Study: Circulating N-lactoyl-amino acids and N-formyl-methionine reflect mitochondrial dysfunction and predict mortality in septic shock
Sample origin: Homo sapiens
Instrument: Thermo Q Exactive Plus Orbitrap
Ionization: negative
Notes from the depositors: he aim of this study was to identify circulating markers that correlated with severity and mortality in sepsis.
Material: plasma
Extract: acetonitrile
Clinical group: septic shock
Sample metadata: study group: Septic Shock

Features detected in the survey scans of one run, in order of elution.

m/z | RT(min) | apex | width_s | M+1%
226.057 | 5.18 | 1.8e5 | 10 | -
183.061 | 5.18 | 1.7e5 | 10 | -
361.124 | 5.18 | 1.1e5 | 7 | -
99.009 | 5.20 | 1.0e6 | 13 | -
431.162 | 5.20 | 9.7e5 | 5 | -
434.022 | 5.20 | 7.9e5 | 6 | -
148.052 | 5.20 | 7.1e5 | 13 | -
122.045 | 5.20 | 6.2e5 | 13 | -
104.035 | 5.20 | 6.2e5 | 13 | -
183.070 | 5.20 | 6.1e5 | 12 | -
453.177 | 5.20 | 4.1e5 | 6 | -
261.059 | 5.20 | 3.4e5 | 14 | -
364.136 | 5.20 | 3.3e5 | 10 | -
171.041 | 5.20 | 3.1e5 | 8 | -
356.079 | 5.20 | 2.8e5 | 5 | -
282.084 | 5.20 | 2.7e5 | 5 | -
412.039 | 5.20 | 2.7e5 | 5 | -
104.062 | 5.20 | 2.7e5 | 13 | -
559.208 | 5.20 | 2.3e5 | 13 | -
153.059 | 5.20 | 2.0e5 | 9 | -
84.009 | 5.20 | 2.0e5 | 13 | -
243.135 | 5.20 | 1.8e5 | 12 | -
515.048 | 5.20 | 1.5e5 | 8 | -
115.004 | 5.20 | 1.4e5 | 25 | -
169.070 | 5.20 | 1.2e5 | 13 | -
171.103 | 5.20 | 1.1e5 | 11 | -
215.068 | 5.22 | 9.0e5 | 5 | -
227.087 | 5.22 | 8.2e5 | 12 | -
430.148 | 5.22 | 7.8e5 | 5 | -
495.224 | 5.22 | 7.4e5 | 5 | 32
277.087 | 5.22 | 6.8e5 | 12 | -
321.113 | 5.22 | 6.5e5 | 8 | -
153.017 | 5.22 | 6.1e5 | 13 | -
282.120 | 5.22 | 4.9e5 | 5 | -
553.189 | 5.22 | 4.6e5 | 13 | -
133.014 | 5.22 | 4.5e5 | 22 | -
181.029 | 5.22 | 3.1e5 | 6 | -
547.169 | 5.22 | 2.8e5 | 13 | -
193.035 | 5.22 | 2.6e5 | 14 | -
160.025 | 5.22 | 2.4e5 | 17 | -
252.074 | 5.22 | 2.0e5 | 5 | -
207.051 | 5.22 | 2.0e5 | 14 | -
233.078 | 5.22 | 2.0e5 | 5 | -
294.056 | 5.22 | 1.9e5 | 15 | -
118.918 | 5.22 | 1.6e5 | 28 | -
157.087 | 5.22 | 1.4e5 | 6 | -
162.041 | 5.24 | 3.2e5 | 6 | -
319.067 | 5.24 | 3.0e5 | 5 | -
176.056 | 5.24 | 1.9e5 | 15 | -
204.088 | 5.24 | 1.7e5 | 5 | -
125.036 | 5.24 | 1.5e5 | 6 | -
116.026 | 5.24 | 8.6e4 | 14 | -
342.120 | 5.26 | 5.1e5 | 8 | -
287.089 | 5.26 | 5.1e5 | 5 | -
277.051 | 5.26 | 4.0e5 | 6 | -
217.041 | 5.26 | 2.8e5 | 10 | -
252.064 | 5.26 | 2.5e5 | 5 | -
348.141 | 5.26 | 2.4e5 | 12 | -
200.068 | 5.26 | 1.4e5 | 4 | -
145.014 | 5.28 | 9.8e5 | 6 | -
101.061 | 5.28 | 8.9e5 | 17 | -
168.981 | 5.28 | 5.0e5 | 5 | -
158.082 | 5.28 | 5.0e5 | 6 | -
411.127 | 5.28 | 3.8e5 | 5 | -
256.094 | 5.28 | 3.6e5 | 5 | -
116.973 | 5.28 | 3.0e5 | 8 | -
230.103 | 5.28 | 2.1e5 | 6 | -
172.025 | 5.28 | 2.1e5 | 5 | -
151.040 | 5.28 | 1.5e5 | 4 | -
159.041 | 5.28 | 1.0e5 | 6 | -
141.031 | 5.28 | 7.4e4 | 10 | -
122.033 | 5.28 | 4.9e4 | 10 | -
249.024 | 5.30 | 1.0e6 | 6 | -
154.966 | 5.30 | 8.3e5 | 5 | -
181.000 | 5.30 | 7.4e5 | 5 | -
347.085 | 5.30 | 5.7e5 | 5 | -
245.043 | 5.30 | 4.9e5 | 5 | -
96.021 | 5.30 | 4.6e5 | 6 | -
189.003 | 5.30 | 4.4e5 | 6 | -
187.098 | 5.30 | 3.6e5 | 8 | -
124.015 | 5.30 | 3.6e5 | 6 | -
278.981 | 5.30 | 3.4e5 | 6 | -
112.999 | 5.30 | 2.4e5 | 6 | -
122.000 | 5.30 | 1.8e5 | 4 | -
353.009 | 5.30 | 1.8e5 | 5 | -
96.960 | 5.30 | 1.7e5 | 5 | -
573.276 | 5.30 | 1.6e5 | 5 | -
87.020 | 5.30 | 1.6e5 | 9 | -
93.010 | 5.30 | 1.4e5 | 19 | -
285.002 | 5.30 | 1.1e5 | 6 | -
264.035 | 5.30 | 9.2e4 | 5 | -
140.010 | 5.30 | 9.1e4 | 5 | -
171.139 | 5.30 | 6.2e4 | 10 | -
322.083 | 5.32 | 7.5e5 | 5 | -
279.053 | 5.32 | 5.7e5 | 5 | -
211.028 | 5.32 | 3.6e5 | 8 | -
209.067 | 5.32 | 3.3e5 | 6 | -
328.104 | 5.32 | 2.9e5 | 5 | -
372.042 | 5.32 | 2.2e5 | 5 | -
386.060 | 5.32 | 1.4e5 | 7 | -
278.057 | 5.32 | 1.3e5 | 5 | -
283.264 | 5.32 | 1.2e5 | 17 | -
98.949 | 5.32 | 7.6e4 | 8 | -
90.010 | 5.32 | 7.5e4 | 12 | -
92.026 | 5.32 | 7.4e4 | 14 | -
241.108 | 5.34 | 4.0e5 | 5 | -
293.115 | 5.34 | 1.7e5 | 5 | -
529.250 | 5.34 | 1.6e5 | 5 | -
265.094 | 5.34 | 1.6e5 | 6 | -
415.184 | 5.34 | 1.6e5 | 5 | -
337.095 | 5.34 | 1.2e5 | 6 | -
331.027 | 5.34 | 1.1e5 | 5 | -
137.024 | 5.34 | 5.6e4 | 11 | -
203.056 | 5.34 | 5.4e4 | 7 | -
159.077 | 5.36 | 9.6e5 | 5 | -
160.062 | 5.36 | 3.3e5 | 5 | -
99.007 | 5.36 | 2.3e5 | 10 | -
369.121 | 5.36 | 1.4e5 | 6 | -
359.099 | 5.36 | 1.2e5 | 5 | -
329.109 | 5.38 | 9.1e5 | 5 | -
259.077 | 5.38 | 5.2e5 | 5 | -
173.082 | 5.38 | 2.0e5 | 6 | -
394.136 | 5.38 | 1.9e5 | 4 | -
157.062 | 5.38 | 1.6e5 | 7 | -
138.020 | 5.38 | 7.7e4 | 27 | -
251.077 | 5.38 | 7.0e4 | 6 | -
220.887 | 5.38 | 6.6e4 | 8 | -
236.861 | 5.40 | 2.8e5 | 4 | -
94.981 | 5.40 | 1.6e5 | 15 | -
84.009 | 5.40 | 1.2e5 | 8 | -
254.891 | 5.40 | 6.5e4 | 8 | -
172.958 | 5.40 | 5.2e4 | 6 | -
269.088 | 5.42 | 4.9e5 | 8 | -
252.893 | 5.42 | 2.7e5 | 8 | -
141.067 | 5.42 | 2.5e5 | 6 | -
247.023 | 5.42 | 1.1e5 | 8 | -
289.050 | 5.42 | 1.1e5 | 6 | -
296.882 | 5.42 | 7.7e4 | 7 | -
95.986 | 5.42 | 6.8e4 | 6 | -
205.052 | 5.42 | 6.4e4 | 11 | -
129.092 | 5.42 | 6.1e4 | 26 | -
121.033 | 5.42 | 3.5e4 | 8 | -
337.055 | 5.44 | 7.9e5 | 6 | 15
187.001 | 5.44 | 6.4e5 | 16 | -
119.017 | 5.44 | 5.9e5 | 7 | -
343.074 | 5.44 | 4.4e5 | 6 | -
191.056 | 5.44 | 4.2e5 | 7 | -
200.033 | 5.44 | 4.1e5 | 5 | -
277.033 | 5.44 | 2.8e5 | 6 | -
190.011 | 5.44 | 2.8e5 | 16 | -
238.093 | 5.44 | 2.6e5 | 6 | -
168.991 | 5.44 | 1.9e5 | 8 | -
170.970 | 5.44 | 1.8e5 | 6 | -
127.051 | 5.44 | 1.8e5 | 6 | -
435.031 | 5.44 | 1.5e5 | 7 | -
233.007 | 5.44 | 1.2e5 | 6 | -
244.113 | 5.44 | 1.1e5 | 6 | -
283.054 | 5.44 | 1.0e5 | 5 | -
151.061 | 5.44 | 9.5e4 | 6 | -
294.961 | 5.44 | 9.0e4 | 14 | -
212.033 | 5.44 | 8.4e4 | 4 | -
265.075 | 5.44 | 6.5e4 | 5 | -
157.001 | 5.46 | 4.2e5 | 15 | -
238.994 | 5.46 | 3.6e5 | 13 | -
630.902 | 5.46 | 8.5e4 | 6 | -
214.049 | 5.46 | 8.4e4 | 15 | -
546.823 | 5.46 | 6.7e4 | 6 | -
426.878 | 5.46 | 6.1e4 | 7 | -
356.923 | 5.46 | 6.0e4 | 12 | -
646.800 | 5.46 | 4.3e4 | 6 | -
588.834 | 5.48 | 9.1e5 | 13 | -
784.788 | 5.48 | 6.7e5 | 9 | 23
336.971 | 5.48 | 6.0e5 | 10 | 7
490.857 | 5.48 | 5.8e5 | 17 | -
550.878 | 5.48 | 5.3e5 | 13 | 19
454.919 | 5.48 | 4.8e5 | 10 | 15
132.946 | 5.48 | 4.7e5 | 16 | -
356.940 | 5.48 | 4.4e5 | 12 | -
434.948 | 5.48 | 4.0e5 | 8 | 25
143.970 | 5.48 | 3.6e5 | 13 | -
394.878 | 5.48 | 3.6e5 | 16 | -
436.906 | 5.48 | 3.6e5 | 9 | -
552.896 | 5.48 | 3.1e5 | 9 | -
648.853 | 5.48 | 3.1e5 | 13 | -
842.830 | 5.48 | 2.8e5 | 8 | 26
882.765 | 5.48 | 2.6e5 | 12 | 30
492.855 | 5.48 | 2.4e5 | 16 | -
240.952 | 5.48 | 2.1e5 | 12 | -
532.925 | 5.48 | 1.9e5 | 9 | -
531.883 | 5.48 | 1.8e5 | 8 | -
158.983 | 5.48 | 1.7e5 | 9 | -
690.809 | 5.48 | 1.5e5 | 10 | -
534.883 | 5.48 | 1.5e5 | 9 | -
412.908 | 5.48 | 1.1e5 | 14 | -
328.900 | 5.48 | 1.1e5 | 14 | -
295.906 | 5.48 | 1.1e5 | 17 | -
742.778 | 5.48 | 1.1e5 | 7 | -
394.896 | 5.48 | 1.0e5 | 13 | -
441.051 | 5.48 | 9.8e4 | 7 | -
644.800 | 5.48 | 9.1e4 | 6 | -
489.873 | 5.48 | 8.8e4 | 14 | -
71.878 | 5.48 | 8.3e4 | 8 | -
115.984 | 5.48 | 7.2e4 | 17 | -
840.755 | 5.48 | 5.8e4 | 5 | -
335.930 | 5.49 | 8.9e5 | 12 | 8
744.853 | 5.49 | 7.8e5 | 7 | 15
338.929 | 5.49 | 6.4e5 | 10 | -
452.902 | 5.49 | 6.3e5 | 13 | 16
604.866 | 5.49 | 5.2e5 | 10 | 14
590.832 | 5.49 | 3.8e5 | 13 | -
433.907 | 5.49 | 3.7e5 | 10 | -
354.925 | 5.49 | 3.5e5 | 13 | -
108.013 | 5.49 | 3.2e5 | 5 | -
237.953 | 5.49 | 3.0e5 | 12 | -
205.989 | 5.49 | 2.9e5 | 5 | -
256.947 | 5.49 | 2.8e5 | 17 | -
650.851 | 5.49 | 2.4e5 | 8 | -
158.982 | 5.49 | 1.7e5 | 10 | -
134.944 | 5.49 | 1.6e5 | 16 | -
214.956 | 5.49 | 1.6e5 | 17 | -
650.875 | 5.49 | 1.5e5 | 8 | -
293.919 | 5.49 | 1.4e5 | 13 | -
290.089 | 5.49 | 1.3e5 | 5 | -
340.927 | 5.49 | 1.1e5 | 13 | -
258.964 | 5.49 | 1.1e5 | 10 | -
159.056 | 5.49 | 1.1e5 | 8 | -
980.742 | 5.49 | 1.1e5 | 12 | -
201.017 | 5.49 | 9.7e4 | 13 | -
113.001 | 5.49 | 8.5e4 | 16 | -
438.904 | 5.49 | 8.3e4 | 12 | -
534.924 | 5.49 | 8.2e4 | 5 | -
632.860 | 5.49 | 7.7e4 | 5 | -
213.961 | 5.49 | 6.0e4 | 15 | -
187.109 | 5.51 | 2.8e5 | 6 | -
116.978 | 5.51 | 2.3e5 | 19 | -
435.905 | 5.51 | 1.3e5 | 9 | -
285.086 | 5.51 | 1.3e5 | 5 | -
391.896 | 5.51 | 1.1e5 | 12 | -
159.973 | 5.51 | 1.1e5 | 17 | -
158.922 | 5.51 | 1.0e5 | 16 | -
141.955 | 5.51 | 7.0e4 | 15 | -
199.038 | 5.51 | 6.3e4 | 13 | -
156.924 | 5.53 | 9.3e5 | 9 | -
228.028 | 5.53 | 5.7e5 | 7 | -
339.961 | 5.53 | 5.7e5 | 7 | -
678.913 | 5.53 | 4.8e5 | 6 | -
97.977 | 5.53 | 4.6e5 | 13 | -
170.043 | 5.53 | 4.5e5 | 7 | -
582.934 | 5.53 | 3.5e5 | 7 | -
675.902 | 5.53 | 3.2e5 | 6 | -
172.002 | 5.53 | 2.7e5 | 8 | -
92.048 | 5.53 | 2.3e5 | 7 | -
147.017 | 5.53 | 2.3e5 | 5 | -
187.997 | 5.53 | 2.3e5 | 7 | -
680.914 | 5.53 | 2.1e5 | 6 | -
535.915 | 5.53 | 2.0e5 | 5 | -
313.021 | 5.53 | 1.9e5 | 5 | -
516.993 | 5.53 | 1.6e5 | 5 | -
344.969 | 5.53 | 1.4e5 | 6 | -
241.984 | 5.53 | 1.3e5 | 6 | -
773.880 | 5.53 | 1.3e5 | 5 | -
367.966 | 5.53 | 1.0e5 | 5 | -
219.051 | 5.53 | 1.0e5 | 8 | -
171.006 | 5.53 | 1.0e5 | 15 | -
341.959 | 5.53 | 9.6e4 | 5 | -
122.960 | 5.53 | 8.9e4 | 14 | -
296.919 | 5.53 | 8.3e4 | 15 | -
486.955 | 5.53 | 7.3e4 | 5 | -
577.925 | 5.55 | 7.6e5 | 6 | 20
417.018 | 5.55 | 6.5e5 | 6 | -
223.062 | 5.55 | 6.3e5 | 5 | -
342.971 | 5.55 | 6.1e5 | 7 | -
511.985 | 5.55 | 6.1e5 | 6 | -
172.012 | 5.55 | 6.1e5 | 7 | -
316.031 | 5.55 | 5.2e5 | 5 | -
440.948 | 5.55 | 5.1e5 | 7 | -
175.012 | 5.55 | 4.9e5 | 6 | -
437.938 | 5.55 | 4.7e5 | 6 | -
173.054 | 5.55 | 4.7e5 | 8 | -
169.002 | 5.55 | 4.4e5 | 6 | -
514.995 | 5.55 | 4.2e5 | 6 | -
410.998 | 5.55 | 3.8e5 | 5 | -
319.041 | 5.55 | 3.4e5 | 5 | -
191.007 | 5.55 | 2.9e5 | 7 | -
609.962 | 5.55 | 2.8e5 | 5 | -
170.033 | 5.55 | 2.8e5 | 5 | -
538.926 | 5.55 | 2.6e5 | 7 | -
612.972 | 5.55 | 2.4e5 | 5 | -
156.968 | 5.55 | 2.3e5 | 16 | -
718.847 | 5.55 | 2.3e5 | 7 | -
508.974 | 5.55 | 2.3e5 | 5 | -
274.124 | 5.55 | 2.2e5 | 10 | -
323.930 | 5.55 | 2.1e5 | 6 | -
715.838 | 5.55 | 2.0e5 | 6 | -
620.870 | 5.55 | 1.8e5 | 6 | -
419.016 | 5.55 | 1.7e5 | 5 | -
442.946 | 5.55 | 1.7e5 | 6 | -
144.007 | 5.55 | 1.6e5 | 5 | -
424.917 | 5.55 | 1.6e5 | 7 | -
326.940 | 5.55 | 1.5e5 | 7 | -
513.983 | 5.55 | 1.5e5 | 5 | -
167.022 | 5.55 | 1.5e5 | 12 | -
776.889 | 5.55 | 1.5e5 | 6 | -
202.080 | 5.55 | 1.5e5 | 5 | -
370.078 | 5.55 | 1.5e5 | 5 | -
677.902 | 5.55 | 1.3e5 | 6 | -
190.025 | 5.55 | 1.3e5 | 5 | -
582.914 | 5.55 | 1.2e5 | 7 | -
484.938 | 5.55 | 1.1e5 | 6 | -
522.894 | 5.55 | 1.1e5 | 6 | -
510.885 | 5.55 | 1.1e5 | 13 | -
816.823 | 5.55 | 1.1e5 | 6 | -
813.816 | 5.55 | 1.0e5 | 5 | -
617.860 | 5.55 | 9.5e4 | 6 | -
183.069 | 5.55 | 7.8e4 | 12 | -
102.038 | 5.55 | 7.4e4 | 24 | -
579.904 | 5.55 | 7.2e4 | 5 | -
181.002 | 5.55 | 6.8e4 | 13 | -
136.040 | 5.55 | 5.2e4 | 22 | -
260.076 | 5.57 | 1.0e6 | 5 | -
257.066 | 5.57 | 6.0e5 | 5 | -
326.016 | 5.57 | 4.5e5 | 6 | -
156.970 | 5.57 | 3.4e5 | 17 | -
521.970 | 5.57 | 3.3e5 | 6 | -
263.095 | 5.57 | 2.7e5 | 5 | -
265.995 | 5.57 | 2.2e5 | 3 | -
363.972 | 5.57 | 2.1e5 | 5 | -
244.994 | 5.57 | 1.9e5 | 6 | -
427.012 | 5.57 | 1.7e5 | 6 | -
260.084 | 5.57 | 1.6e5 | 5 | -
421.907 | 5.57 | 1.4e5 | 6 | -
393.883 | 5.57 | 1.1e5 | 17 | -
589.838 | 5.57 | 1.1e5 | 14 | -
313.936 | 5.57 | 7.7e4 | 14 | -
222.048 | 5.57 | 7.2e4 | 6 | -
592.830 | 5.57 | 7.1e4 | 14 | -
171.067 | 5.57 | 6.5e4 | 6 | -
357.945 | 5.57 | 6.0e4 | 10 | -
133.081 | 5.59 | 9.6e5 | 6 | -
212.957 | 5.59 | 9.2e5 | 17 | -
168.078 | 5.59 | 4.9e5 | 12 | -
423.994 | 5.59 | 4.8e5 | 6 | -
157.013 | 5.59 | 3.5e5 | 14 | -
266.055 | 5.59 | 2.8e5 | 7 | -
219.038 | 5.59 | 2.7e5 | 8 | -
168.018 | 5.59 | 2.5e5 | 6 | -
425.991 | 5.59 | 1.3e5 | 5 | -
296.901 | 5.61 | 3.9e5 | 19 | -
160.968 | 5.61 | 1.9e5 | 19 | -
310.126 | 5.61 | 1.6e5 | 5 | -
293.028 | 5.61 | 6.9e4 | 5 | -
118.041 | 5.63 | 8.2e5 | 10 | -
105.038 | 5.63 | 8.2e5 | 14 | 6
201.124 | 5.63 | 4.8e5 | 6 | -
277.134 | 5.63 | 3.4e5 | 12 | -
311.098 | 5.63 | 2.6e5 | 6 | -
238.093 | 5.63 | 2.6e5 | 6 | -
271.070 | 5.63 | 2.0e5 | 5 | -
371.119 | 5.63 | 1.6e5 | 5 | -
145.062 | 5.63 | 1.1e5 | 8 | -
244.113 | 5.63 | 1.0e5 | 8 | -
245.054 | 5.65 | 7.8e5 | 5 | -
271.114 | 5.65 | 7.7e5 | 12 | -
85.005 | 5.65 | 7.2e5 | 7 | -
179.038 | 5.65 | 6.7e5 | 6 | -
268.104 | 5.65 | 5.3e5 | 12 | -
211.082 | 5.65 | 3.0e5 | 5 | -
314.005 | 5.65 | 2.2e5 | 4 | -
221.031 | 5.65 | 1.9e5 | 5 | -
411.982 | 5.65 | 1.8e5 | 4 | -
286.060 | 5.65 | 1.6e5 | 6 | -
265.075 | 5.65 | 1.2e5 | 5 | -
267.091 | 5.65 | 9.6e4 | 8 | -
296.882 | 5.65 | 9.4e4 | 7 | -
157.062 | 5.65 | 9.1e4 | 5 | -
330.042 | 5.65 | 8.6e4 | 5 | -
100.004 | 5.65 | 7.8e4 | 7 | -
151.061 | 5.65 | 6.6e4 | 6 | -
147.040 | 5.65 | 4.2e4 | 6 | -
155.046 | 5.67 | 9.1e5 | 6 | -
146.082 | 5.67 | 6.2e5 | 6 | -
327.153 | 5.67 | 4.3e5 | 6 | -
252.893 | 5.67 | 4.0e5 | 7 | -
199.001 | 5.67 | 3.8e5 | 6 | -
269.088 | 5.67 | 2.9e5 | 5 | -
212.160 | 5.67 | 2.5e5 | 6 | -
350.870 | 5.67 | 2.2e5 | 8 | -
253.984 | 5.67 | 1.9e5 | 5 | -
159.066 | 5.67 | 1.8e5 | 5 | -
318.096 | 5.67 | 1.5e5 | 5 | -
196.926 | 5.67 | 1.4e5 | 9 | -
147.030 | 5.67 | 1.4e5 | 6 | -
230.007 | 5.67 | 1.1e5 | 5 | -
248.973 | 5.67 | 1.1e5 | 8 | -
203.104 | 5.67 | 1.0e5 | 5 | -
448.846 | 5.67 | 9.8e4 | 19 | -
394.859 | 5.67 | 8.4e4 | 19 | -
134.047 | 5.67 | 7.6e4 | 26 | -
144.067 | 5.67 | 7.2e4 | 8 | -
110.036 | 5.67 | 7.0e4 | 8 | -
